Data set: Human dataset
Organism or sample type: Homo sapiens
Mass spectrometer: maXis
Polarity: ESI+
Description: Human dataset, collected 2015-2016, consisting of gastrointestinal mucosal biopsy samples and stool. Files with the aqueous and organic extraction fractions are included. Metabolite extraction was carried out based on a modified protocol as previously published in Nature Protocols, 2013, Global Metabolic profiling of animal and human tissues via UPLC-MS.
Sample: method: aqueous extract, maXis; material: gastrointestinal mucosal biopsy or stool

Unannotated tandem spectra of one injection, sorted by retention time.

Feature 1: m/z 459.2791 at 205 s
{"mz": [89.059, 117.091, 119.106, 120.079, 127.085, 129.102, 130.105, 133.086, 137.065, 147.114, 151.088, 155.084, 173.125, 175.029, 175.094, 177.111, 184.105, 187.085, 199.108, 224.105, 254.144, 282.121, 282.836, 294.146, 334.127, 340.991, 381.173, 395.215, 414.250, 441.254, 441.303, 451.263], "rel_int": [7, 5, 4, 5, 5, 18, 6, 100, 4, 6, 4, 5, 5, 4, 6, 50, 6, 5, 6, 7, 6, 4, 4, 4, 4, 6, 4, 4, 5, 4, 4, 5]}

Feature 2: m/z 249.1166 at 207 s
{"mz": [100.993, 103.044, 105.073, 113.035, 115.962, 117.039, 118.997, 122.103, 126.044, 130.046, 132.911, 133.172, 135.050, 139.050, 145.016, 148.051, 152.058, 161.065, 163.026, 167.915, 174.072, 177.181, 182.067, 183.077, 189.043, 196.085, 205.090, 205.200, 207.053, 211.050, 225.062, 227.102, 231.056, 233.067, 234.071, 249.119], "rel_int": [36, 10, 10, 17, 21, 11, 16, 9, 18, 9, 9, 10, 11, 41, 71, 9, 18, 58, 32, 10, 27, 13, 10, 11, 24, 10, 14, 9, 50, 9, 10, 36, 10, 100, 11, 11]}

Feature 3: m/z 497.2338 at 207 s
{"mz": [99.047, 112.097, 112.113, 129.102, 136.076, 161.088, 182.113, 187.085, 193.059, 193.089, 203.765, 216.096, 227.104, 232.076, 234.143, 235.116, 251.149, 254.115, 257.058, 278.105, 281.097, 285.016, 286.146, 297.157, 314.995, 319.140, 340.979, 353.214, 359.224, 390.224, 405.236, 406.209, 413.768, 436.248, 495.237, 497.235], "rel_int": [2, 2, 2, 5, 2, 2, 2, 2, 2, 2, 3, 2, 4, 2, 2, 2, 3, 3, 2, 3, 3, 2, 3, 2, 3, 2, 3, 2, 2, 3, 2, 2, 2, 2, 4, 100]}

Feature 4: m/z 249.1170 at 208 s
{"mz": [96.018, 100.990, 115.961, 115.981, 122.099, 124.087, 124.988, 126.044, 138.040, 139.050, 143.005, 145.017, 145.066, 146.024, 148.055, 160.058, 161.064, 162.063, 163.026, 164.107, 174.070, 181.036, 183.076, 185.073, 187.033, 189.041, 190.045, 196.081, 203.060, 207.053, 208.054, 225.066, 227.104, 233.068, 234.075, 249.120], "rel_int": [10, 25, 13, 11, 11, 10, 14, 17, 10, 18, 15, 49, 12, 11, 22, 11, 57, 12, 61, 11, 19, 15, 40, 11, 12, 100, 25, 22, 13, 61, 27, 15, 33, 86, 16, 15]}

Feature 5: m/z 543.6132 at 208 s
{"mz": [116.069, 127.049, 129.103, 145.060, 147.113, 161.093, 171.076, 173.057, 183.113, 185.091, 195.074, 201.121, 211.068, 213.087, 226.154, 227.158, 233.068, 246.181, 265.079, 284.123, 285.121, 286.140, 296.127, 306.144, 325.223, 340.197, 355.194, 380.192, 383.191, 385.173, 393.178, 408.184, 453.204, 471.327, 472.329, 497.225], "rel_int": [27, 24, 55, 27, 43, 21, 18, 28, 18, 44, 18, 54, 16, 100, 97, 23, 25, 19, 16, 64, 20, 17, 16, 20, 25, 14, 22, 17, 21, 18, 16, 17, 15, 49, 16, 69]}

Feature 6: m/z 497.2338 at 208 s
{"mz": [104.053, 111.097, 120.075, 129.103, 136.059, 140.112, 143.119, 147.109, 155.086, 156.013, 167.149, 187.074, 195.110, 209.104, 212.065, 215.171, 219.046, 230.147, 240.143, 294.173, 311.211, 322.963, 324.966, 336.140, 342.971, 356.798, 368.159, 376.995, 378.996, 382.166, 408.223, 422.716, 432.718, 471.945, 495.235, 497.235], "rel_int": [2, 2, 2, 5, 2, 2, 2, 2, 4, 4, 3, 2, 2, 2, 2, 2, 2, 4, 2, 2, 2, 4, 4, 2, 2, 2, 2, 3, 3, 2, 2, 2, 3, 2, 3, 100]}

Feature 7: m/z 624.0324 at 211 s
{"mz": [477.988, 540.006, 558.016, 622.029], "rel_int": [5, 11, 4, 100]}

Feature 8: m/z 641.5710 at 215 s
{"mz": [115.085, 127.087, 129.102, 169.135, 171.111, 197.128, 198.123, 199.107, 214.152, 215.144, 216.135, 226.117, 227.102, 227.133, 230.149, 248.149, 254.152, 256.163, 269.123, 297.192, 315.200, 316.204, 325.222, 326.184, 327.164, 352.156, 387.198, 429.281, 481.236, 498.264, 499.259, 540.308, 568.291, 593.343, 593.763, 611.353], "rel_int": [9, 13, 100, 9, 9, 10, 19, 44, 10, 12, 50, 47, 36, 12, 12, 9, 11, 24, 26, 30, 40, 17, 10, 12, 10, 11, 9, 12, 10, 23, 13, 9, 10, 10, 13, 21]}

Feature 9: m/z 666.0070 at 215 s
{"mz": [102.056, 106.052, 129.102, 147.113, 155.082, 156.008, 159.074, 167.080, 169.099, 173.075, 173.130, 185.099, 197.123, 199.104, 201.068, 215.107, 227.102, 233.126, 254.140, 326.167, 340.973, 341.177, 357.208, 371.140, 383.193, 388.169, 429.243, 462.219, 492.769, 493.773, 498.257, 506.238, 519.318, 524.214, 622.029, 623.032], "rel_int": [14, 17, 22, 22, 25, 44, 17, 17, 16, 16, 19, 26, 18, 38, 20, 19, 24, 16, 22, 14, 17, 14, 23, 14, 15, 20, 16, 16, 24, 14, 18, 16, 14, 14, 100, 26]}

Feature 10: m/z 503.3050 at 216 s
{"mz": [76.972, 110.068, 129.102, 131.072, 133.086, 134.087, 134.107, 136.072, 175.093, 177.111, 178.117, 181.064, 188.067, 192.124, 195.080, 199.066, 205.098, 209.138, 213.085, 217.088, 219.078, 221.135, 237.183, 254.153, 256.151, 292.141, 309.184, 349.146, 358.995, 366.848, 378.989, 406.253, 428.246, 461.156, 477.750, 503.311], "rel_int": [7, 10, 23, 13, 100, 11, 10, 11, 9, 56, 9, 8, 11, 9, 11, 9, 9, 12, 14, 8, 11, 13, 7, 8, 7, 7, 8, 10, 7, 8, 8, 8, 11, 7, 7, 8]}

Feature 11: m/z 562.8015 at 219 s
{"mz": [65.918, 129.102, 130.088, 136.076, 136.113, 137.080, 155.080, 159.086, 167.078, 172.104, 181.132, 183.149, 192.098, 202.131, 203.110, 216.133, 230.149, 237.122, 240.134, 250.110, 265.113, 265.169, 290.149, 311.201, 318.140, 320.174, 322.135, 330.159, 343.230, 395.196, 396.298, 415.829, 437.202, 438.212, 474.267, 492.277], "rel_int": [9, 59, 10, 100, 10, 11, 35, 9, 10, 10, 10, 22, 14, 11, 9, 9, 14, 13, 11, 10, 11, 10, 13, 11, 16, 12, 12, 11, 10, 11, 10, 10, 18, 12, 12, 11]}

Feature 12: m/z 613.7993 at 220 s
{"mz": [77.081, 110.070, 121.073, 127.091, 129.102, 152.116, 155.080, 159.089, 182.137, 184.076, 185.159, 197.125, 199.105, 209.091, 212.144, 213.082, 216.139, 227.073, 227.101, 241.116, 256.164, 260.002, 289.135, 357.140, 373.226, 426.264, 455.265, 464.774, 467.727, 489.566, 513.916, 558.014, 568.293, 569.285, 573.280, 588.301], "rel_int": [22, 29, 19, 36, 100, 20, 32, 25, 25, 20, 23, 40, 63, 23, 21, 25, 25, 22, 60, 20, 20, 20, 19, 33, 23, 27, 35, 22, 19, 23, 22, 20, 31, 31, 26, 21]}

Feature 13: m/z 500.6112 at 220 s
{"mz": [89.057, 120.079, 129.101, 131.070, 133.085, 136.075, 141.101, 143.081, 155.120, 157.096, 169.097, 171.102, 175.098, 177.111, 185.091, 185.165, 188.070, 205.096, 216.097, 218.100, 221.141, 226.155, 227.106, 228.169, 238.117, 256.132, 276.137, 284.124, 316.164, 380.199, 400.875, 451.235, 459.273, 469.246, 479.259, 498.774], "rel_int": [9, 7, 20, 6, 100, 5, 13, 5, 6, 7, 7, 5, 8, 43, 6, 34, 32, 16, 6, 6, 8, 9, 5, 5, 8, 7, 8, 8, 5, 5, 7, 5, 5, 5, 5, 5]}

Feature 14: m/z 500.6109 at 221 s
{"mz": [110.073, 129.064, 129.102, 131.068, 133.085, 136.062, 141.108, 142.104, 157.096, 159.087, 168.108, 169.097, 173.126, 175.096, 177.111, 185.090, 185.163, 186.167, 188.069, 201.128, 205.094, 213.160, 216.095, 223.107, 226.121, 228.133, 228.174, 244.126, 276.134, 284.121, 371.156, 380.190, 441.255, 464.247, 475.263, 477.242], "rel_int": [32, 17, 74, 14, 100, 11, 16, 11, 27, 28, 13, 26, 17, 17, 71, 18, 75, 14, 76, 14, 50, 30, 19, 11, 12, 11, 14, 18, 17, 15, 14, 15, 13, 12, 14, 13]}

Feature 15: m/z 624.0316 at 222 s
{"mz": [477.989, 540.006, 558.014, 622.028], "rel_int": [5, 12, 5, 100]}

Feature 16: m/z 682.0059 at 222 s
{"mz": [129.066, 129.102, 138.061, 148.061, 155.083, 159.091, 160.095, 170.062, 175.119, 176.122, 181.102, 185.162, 187.092, 199.104, 201.083, 216.130, 227.100, 230.148, 237.134, 258.110, 269.077, 271.171, 281.158, 307.146, 313.165, 339.197, 381.707, 394.179, 401.223, 405.237, 417.245, 488.278, 489.236, 504.241, 621.330, 622.024], "rel_int": [20, 50, 12, 15, 12, 100, 12, 23, 18, 12, 11, 11, 18, 12, 11, 16, 26, 11, 10, 12, 11, 12, 11, 12, 12, 11, 12, 10, 11, 14, 11, 19, 10, 12, 11, 25]}

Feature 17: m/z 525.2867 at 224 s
{"mz": [110.073, 120.080, 129.102, 136.074, 160.080, 172.117, 182.059, 183.152, 195.108, 215.101, 231.117, 240.130, 257.205, 268.129, 271.181, 272.121, 281.147, 286.141, 287.079, 297.148, 309.100, 316.143, 317.185, 320.214, 322.166, 327.159, 330.668, 365.198, 386.183, 403.306, 434.237, 482.256, 502.288, 509.271, 516.790, 525.287], "rel_int": [8, 21, 24, 15, 6, 5, 5, 9, 8, 10, 6, 9, 6, 7, 6, 6, 5, 7, 5, 8, 5, 7, 6, 5, 5, 5, 9, 5, 5, 6, 6, 6, 5, 5, 6, 100]}

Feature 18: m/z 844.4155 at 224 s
{"mz": [120.084, 129.102, 130.106, 156.081, 183.146, 184.150, 185.090, 195.122, 198.124, 199.107, 216.133, 217.134, 222.122, 226.122, 227.061, 227.099, 227.128, 228.100, 244.130, 256.163, 257.160, 258.089, 269.124, 298.191, 313.185, 315.201, 341.181, 345.133, 373.163, 377.149, 387.178, 472.183, 498.264, 568.297, 593.332, 711.875], "rel_int": [13, 100, 17, 15, 14, 16, 15, 14, 16, 29, 69, 14, 15, 42, 18, 17, 30, 14, 17, 21, 17, 14, 15, 15, 32, 42, 14, 14, 17, 15, 15, 21, 26, 14, 15, 14]}

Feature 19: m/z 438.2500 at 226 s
{"mz": [110.071, 127.050, 129.102, 136.074, 136.089, 143.117, 155.092, 155.116, 157.096, 157.130, 169.059, 171.112, 171.149, 172.151, 181.065, 181.107, 182.106, 183.113, 186.087, 187.082, 192.074, 197.162, 199.144, 200.142, 209.102, 228.132, 248.146, 257.125, 266.161, 282.146, 293.145, 299.167, 310.175, 322.184, 337.193, 370.203], "rel_int": [93, 13, 73, 17, 22, 26, 17, 16, 27, 14, 36, 27, 98, 17, 14, 31, 13, 15, 49, 13, 23, 14, 34, 13, 41, 100, 14, 43, 58, 14, 15, 16, 42, 13, 13, 19]}

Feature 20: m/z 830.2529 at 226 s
{"mz": [102.054, 106.048, 129.102, 130.107, 183.148, 185.091, 187.071, 195.113, 199.106, 200.101, 209.094, 211.142, 213.085, 216.134, 217.081, 226.119, 227.064, 240.096, 240.132, 244.128, 245.112, 258.108, 258.141, 274.103, 313.185, 325.188, 332.143, 337.152, 344.126, 355.159, 424.217, 442.227, 544.207, 585.250, 716.297, 749.351], "rel_int": [8, 8, 100, 11, 19, 8, 9, 7, 6, 7, 6, 8, 18, 12, 6, 28, 5, 6, 19, 20, 5, 6, 11, 6, 8, 7, 7, 7, 9, 6, 5, 8, 6, 10, 6, 7]}

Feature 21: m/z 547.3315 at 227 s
{"mz": [98.059, 102.055, 129.101, 133.086, 136.075, 141.064, 159.079, 175.093, 177.111, 183.149, 185.126, 197.133, 201.086, 207.118, 212.142, 213.086, 215.102, 216.098, 226.118, 230.149, 240.135, 244.133, 266.141, 294.186, 297.155, 327.201, 331.166, 341.180, 342.185, 344.132, 350.135, 371.196, 381.183, 415.260, 456.215, 474.229], "rel_int": [11, 10, 51, 100, 11, 9, 10, 10, 69, 8, 16, 9, 8, 23, 13, 10, 12, 9, 15, 9, 12, 10, 8, 8, 13, 10, 10, 11, 9, 10, 8, 12, 8, 8, 8, 8]}

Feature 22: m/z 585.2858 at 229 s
{"mz": [110.072, 129.102, 129.122, 136.073, 141.103, 143.081, 181.082, 187.138, 199.106, 202.046, 202.120, 209.100, 215.147, 223.107, 231.132, 252.125, 266.131, 290.167, 301.195, 303.315, 350.191, 352.176, 357.745, 370.034, 423.951, 466.237, 470.272, 472.279, 484.272, 503.684, 520.824, 558.010, 560.781, 575.382, 583.291, 585.287], "rel_int": [12, 11, 4, 8, 5, 4, 4, 4, 5, 4, 4, 4, 5, 4, 5, 4, 4, 7, 5, 4, 4, 4, 4, 4, 4, 4, 5, 5, 7, 5, 4, 10, 4, 5, 5, 100]}

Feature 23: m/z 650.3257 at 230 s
{"mz": [102.056, 110.071, 120.080, 129.102, 156.077, 171.113, 181.096, 198.123, 199.106, 208.108, 209.090, 219.081, 219.149, 226.117, 230.146, 259.086, 269.072, 310.137, 323.171, 338.131, 355.159, 356.140, 357.197, 371.183, 428.244, 429.244, 447.715, 452.215, 456.712, 457.207, 467.172, 485.178, 557.292, 565.301, 566.290, 575.273], "rel_int": [20, 48, 83, 77, 85, 27, 100, 27, 24, 26, 85, 22, 22, 43, 32, 31, 18, 20, 39, 21, 24, 94, 28, 18, 34, 28, 18, 25, 37, 19, 38, 24, 22, 22, 20, 21]}

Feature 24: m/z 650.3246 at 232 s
{"mz": [101.069, 110.071, 120.080, 129.103, 136.063, 147.113, 155.081, 156.077, 159.090, 171.112, 180.113, 181.095, 182.102, 199.108, 208.107, 209.094, 212.140, 217.081, 226.118, 230.147, 233.122, 259.087, 283.141, 306.137, 323.170, 338.119, 341.177, 355.159, 356.140, 357.138, 372.188, 424.223, 428.253, 452.218, 456.722, 467.170], "rel_int": [22, 100, 54, 39, 38, 29, 21, 59, 23, 24, 27, 24, 24, 31, 24, 32, 25, 21, 54, 25, 27, 31, 21, 24, 32, 52, 21, 35, 56, 27, 21, 25, 27, 74, 24, 28]}

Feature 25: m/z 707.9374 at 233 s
{"mz": [102.054, 120.080, 129.102, 130.052, 130.106, 159.074, 169.133, 171.111, 185.129, 187.069, 187.141, 197.129, 197.165, 199.106, 200.138, 207.111, 208.114, 209.092, 213.086, 215.138, 226.118, 227.103, 230.148, 231.103, 240.131, 244.128, 254.151, 258.103, 258.142, 327.203, 341.181, 357.174, 359.188, 530.191, 569.255, 644.265], "rel_int": [12, 13, 100, 9, 12, 11, 11, 10, 13, 14, 17, 24, 9, 18, 8, 38, 12, 11, 18, 9, 40, 18, 19, 8, 19, 25, 11, 9, 9, 11, 10, 12, 10, 12, 23, 9]}

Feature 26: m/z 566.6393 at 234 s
{"mz": [120.080, 127.089, 129.102, 130.083, 155.082, 173.092, 177.060, 181.132, 183.146, 185.093, 187.103, 188.119, 193.095, 199.108, 209.086, 213.085, 215.136, 226.120, 227.106, 230.145, 231.141, 240.131, 242.114, 262.137, 265.120, 267.177, 309.197, 318.144, 327.200, 344.124, 355.190, 401.178, 409.212, 415.161, 446.269, 530.242], "rel_int": [27, 24, 100, 24, 37, 14, 16, 13, 16, 14, 16, 13, 19, 51, 21, 28, 25, 25, 16, 28, 14, 17, 18, 27, 17, 18, 22, 58, 14, 15, 15, 23, 19, 21, 13, 14]}

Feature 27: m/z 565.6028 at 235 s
{"mz": [110.068, 129.102, 130.085, 136.075, 147.109, 155.082, 173.092, 187.110, 199.107, 209.092, 213.086, 215.135, 226.118, 227.101, 229.124, 237.118, 238.119, 242.114, 244.128, 246.181, 262.139, 313.150, 318.151, 344.131, 381.181, 400.095, 409.202, 419.195, 442.203, 447.158, 457.206, 482.188, 524.414, 544.207, 547.289, 555.277], "rel_int": [39, 100, 20, 27, 19, 62, 19, 16, 60, 32, 35, 16, 29, 24, 20, 16, 17, 17, 23, 25, 32, 21, 26, 22, 17, 19, 32, 23, 20, 22, 20, 18, 17, 19, 17, 21]}

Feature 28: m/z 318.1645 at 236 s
{"mz": [105.039, 116.963, 117.058, 125.991, 131.072, 136.090, 136.944, 145.016, 147.021, 147.888, 154.909, 163.024, 167.005, 186.088, 187.117, 197.907, 205.104, 216.070, 224.171, 231.888, 237.047, 247.080, 249.127, 249.870, 251.080, 267.108, 267.880, 273.152, 285.191, 285.886, 315.658], "rel_int": [56, 53, 45, 49, 59, 52, 60, 45, 43, 44, 43, 50, 66, 53, 46, 56, 64, 53, 45, 50, 61, 54, 54, 71, 55, 50, 77, 46, 49, 49, 100]}

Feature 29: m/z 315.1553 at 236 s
{"mz": [110.971, 133.087, 136.066, 139.055, 142.067, 145.016, 152.056, 161.065, 162.071, 163.030, 163.062, 168.101, 177.017, 177.817, 183.078, 189.041, 194.007, 196.086, 205.091, 207.052, 227.097, 233.071, 240.112, 241.864, 249.114, 249.975, 251.078, 251.880, 257.100, 262.125, 273.908, 277.097, 289.112, 293.141, 295.193, 315.159], "rel_int": [16, 28, 16, 35, 17, 56, 21, 20, 16, 26, 17, 19, 20, 17, 31, 60, 16, 35, 30, 52, 17, 100, 21, 16, 17, 16, 31, 16, 22, 22, 16, 44, 16, 52, 23, 71]}

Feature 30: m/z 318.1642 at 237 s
{"mz": [110.071, 119.082, 120.079, 124.037, 144.083, 145.021, 146.018, 159.094, 161.108, 170.060, 173.036, 173.080, 175.037, 177.057, 178.069, 181.981, 189.047, 195.003, 208.055, 215.066, 217.088, 232.064, 233.069, 235.078, 249.871, 252.088, 260.066, 266.887, 267.876, 268.895, 272.961, 279.087, 309.897], "rel_int": [51, 59, 71, 44, 64, 61, 44, 54, 43, 43, 53, 45, 93, 100, 50, 54, 46, 46, 68, 45, 51, 54, 56, 46, 41, 44, 46, 53, 53, 46, 51, 47, 52]}

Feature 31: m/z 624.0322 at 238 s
{"mz": [477.988, 540.005, 558.014, 622.029], "rel_int": [5, 12, 5, 100]}

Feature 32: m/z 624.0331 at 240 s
{"mz": [477.988, 540.005, 558.016, 622.029], "rel_int": [6, 13, 4, 100]}

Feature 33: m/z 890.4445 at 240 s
{"mz": [104.054, 129.102, 147.112, 156.049, 183.151, 187.074, 195.116, 197.130, 198.127, 211.142, 226.120, 227.101, 230.147, 240.132, 254.155, 259.089, 323.171, 340.185, 403.226, 415.224, 427.159, 433.225, 440.174, 451.247, 476.233, 476.729, 500.205, 512.245, 567.253, 590.268, 601.319, 602.331, 720.869, 755.384, 800.325, 890.444], "rel_int": [30, 57, 35, 34, 26, 26, 21, 23, 21, 30, 21, 100, 26, 44, 21, 27, 21, 21, 26, 22, 27, 25, 21, 21, 26, 24, 20, 29, 21, 22, 29, 30, 24, 43, 21, 39]}

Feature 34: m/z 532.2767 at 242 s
{"mz": [102.057, 110.069, 112.078, 116.068, 120.080, 129.101, 136.075, 140.993, 143.114, 147.113, 162.101, 169.092, 195.114, 223.105, 235.105, 240.133, 245.182, 249.117, 254.154, 258.147, 259.132, 269.122, 270.004, 272.131, 286.142, 297.156, 307.667, 315.162, 321.665, 323.169, 340.188, 348.196, 416.215, 483.223, 518.260, 519.356], "rel_int": [18, 23, 19, 26, 32, 100, 53, 23, 28, 27, 18, 23, 28, 24, 23, 22, 21, 27, 46, 27, 27, 18, 19, 20, 26, 27, 29, 22, 29, 23, 28, 21, 24, 20, 29, 21]}

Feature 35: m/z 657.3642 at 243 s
{"mz": [120.080, 129.100, 133.085, 136.075, 150.069, 156.075, 167.093, 169.058, 185.138, 185.162, 190.093, 195.115, 197.133, 211.102, 226.114, 239.146, 244.086, 244.137, 264.147, 272.133, 281.152, 282.147, 283.140, 284.129, 295.146, 356.269, 372.708, 383.177, 406.835, 427.700, 475.749, 528.629, 546.255, 593.300, 652.779, 657.366], "rel_int": [2, 4, 1, 2, 1, 2, 1, 1, 2, 2, 1, 1, 2, 2, 2, 1, 1, 2, 1, 1, 2, 1, 2, 2, 1, 2, 1, 1, 1, 1, 1, 2, 1, 1, 1, 100]}

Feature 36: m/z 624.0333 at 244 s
{"mz": [477.989, 540.004, 558.015, 622.029], "rel_int": [5, 13, 4, 100]}

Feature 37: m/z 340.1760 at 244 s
{"mz": [86.070, 137.963, 144.075, 145.020, 152.062, 156.074, 158.993, 159.013, 167.074, 174.070, 177.065, 178.070, 185.094, 191.202, 201.956, 207.059, 207.900, 208.959, 211.079, 217.077, 218.100, 218.864, 236.827, 236.879, 243.834, 250.092, 253.081, 277.112, 282.736, 296.749, 299.877, 316.122, 322.951, 330.847, 337.665, 338.173], "rel_int": [89, 70, 90, 72, 82, 65, 61, 79, 94, 72, 89, 73, 100, 70, 70, 81, 72, 62, 81, 67, 91, 80, 62, 71, 81, 75, 67, 80, 86, 65, 61, 79, 62, 65, 65, 73]}

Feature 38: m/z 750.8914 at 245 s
{"mz": [116.072, 129.102, 136.075, 141.099, 155.080, 167.079, 169.132, 171.109, 197.127, 226.117, 227.098, 230.149, 250.116, 256.127, 268.129, 269.130, 295.175, 312.151, 318.140, 323.172, 324.151, 329.221, 340.163, 341.179, 369.175, 375.202, 378.196, 393.212, 415.220, 492.277, 493.287, 547.281, 628.347, 646.354, 658.332, 688.397], "rel_int": [24, 100, 28, 25, 35, 37, 24, 22, 31, 18, 21, 28, 25, 17, 24, 20, 22, 16, 28, 23, 17, 21, 17, 17, 17, 25, 43, 32, 22, 73, 26, 45, 17, 23, 17, 20]}

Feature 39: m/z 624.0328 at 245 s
{"mz": [477.988, 540.005, 622.029], "rel_int": [4, 12, 100]}

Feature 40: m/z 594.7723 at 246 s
{"mz": [116.073, 120.079, 129.068, 129.101, 131.052, 136.075, 137.079, 159.076, 166.085, 185.091, 185.127, 187.111, 199.072, 203.117, 212.097, 213.084, 223.106, 224.108, 226.119, 226.154, 240.138, 241.115, 254.149, 256.130, 257.159, 266.167, 285.155, 287.125, 352.147, 360.162, 362.129, 380.143, 381.138, 387.148, 523.282, 526.255], "rel_int": [22, 21, 20, 25, 14, 100, 22, 16, 33, 15, 17, 15, 21, 13, 15, 22, 42, 22, 18, 13, 17, 14, 26, 19, 17, 13, 13, 17, 14, 16, 15, 27, 16, 13, 14, 16]}
